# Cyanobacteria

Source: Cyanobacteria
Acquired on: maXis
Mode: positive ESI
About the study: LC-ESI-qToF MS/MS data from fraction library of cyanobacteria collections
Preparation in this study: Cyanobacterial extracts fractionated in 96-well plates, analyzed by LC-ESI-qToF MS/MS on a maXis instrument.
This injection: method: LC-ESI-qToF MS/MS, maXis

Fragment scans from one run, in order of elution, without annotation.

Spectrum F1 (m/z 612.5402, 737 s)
610.642 35
609.698 25
595.495 25
583.194 27
550.076 27
548.496 84
546.944 27
546.480 100
542.494 25
362.940 25
335.329 32
250.208 23
208.013 32
171.055 28

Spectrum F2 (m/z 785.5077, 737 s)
785.496 100
783.672 9
783.613 10
767.494 12
748.403 8
685.445 10
583.896 8
263.123 23
257.313 8
243.960 8
226.956 8
215.073 9
213.076 8
60.994 9

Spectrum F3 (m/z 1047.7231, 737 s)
1047.709 100
1045.678 18
756.503 13
755.507 22
709.475 12
549.491 15
548.486 35
546.461 16
526.497 17
524.473 15
523.596 12
522.593 25
362.932 21
312.286 13

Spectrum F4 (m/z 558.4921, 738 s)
556.551 85
556.479 100
555.837 66
510.483 56
439.863 65
340.355 66
310.954 73
276.279 75
270.284 75
256.257 69
237.218 92
230.930 59
226.948 76
158.964 56

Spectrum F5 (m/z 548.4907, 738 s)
548.484 100
546.465 16
545.458 1
545.366 1
542.421 1
529.509 1
481.424 1
479.884 1
411.745 1
311.011 1
278.291 1
277.103 1
268.304 1
178.999 1

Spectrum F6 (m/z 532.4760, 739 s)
532.469 100
530.687 4
530.531 17
530.382 4
529.586 3
529.559 5
529.509 9
487.228 4
352.345 5
263.234 4
253.100 3
226.949 12
181.082 3
154.050 3

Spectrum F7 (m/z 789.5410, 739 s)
789.531 100
787.685 5
787.673 4
787.615 5
787.574 3
787.501 5
786.499 20
785.500 7
745.496 6
568.305 3
567.296 3
277.181 3
263.127 3
130.162 3

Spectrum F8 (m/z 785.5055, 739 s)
785.499 100
783.601 8
783.532 6
782.637 6
781.522 7
767.489 6
745.512 6
728.614 6
685.430 6
493.296 6
385.289 6
263.123 14
261.107 8
198.200 6

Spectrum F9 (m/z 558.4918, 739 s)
556.520 64
556.476 77
556.387 69
555.847 66
555.600 71
555.398 100
516.501 67
493.398 75
488.873 69
428.360 64
419.664 71
313.324 67
289.308 80
216.925 71

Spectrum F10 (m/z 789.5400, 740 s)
789.531 100
787.628 3
787.505 10
786.661 4
786.584 2
786.501 10
785.494 9
746.513 3
744.804 3
568.303 3
567.298 4
550.282 3
263.168 4
263.122 8

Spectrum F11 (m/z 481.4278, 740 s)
481.421 100
479.546 3
478.494 3
465.948 4
352.696 3
348.998 3
324.201 4
293.040 3
281.000 3
240.269 4

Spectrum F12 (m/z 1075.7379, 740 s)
1073.717 5
917.636 10
735.533 3
551.494 5
550.490 12
549.482 52
548.480 100
547.467 5
546.465 7
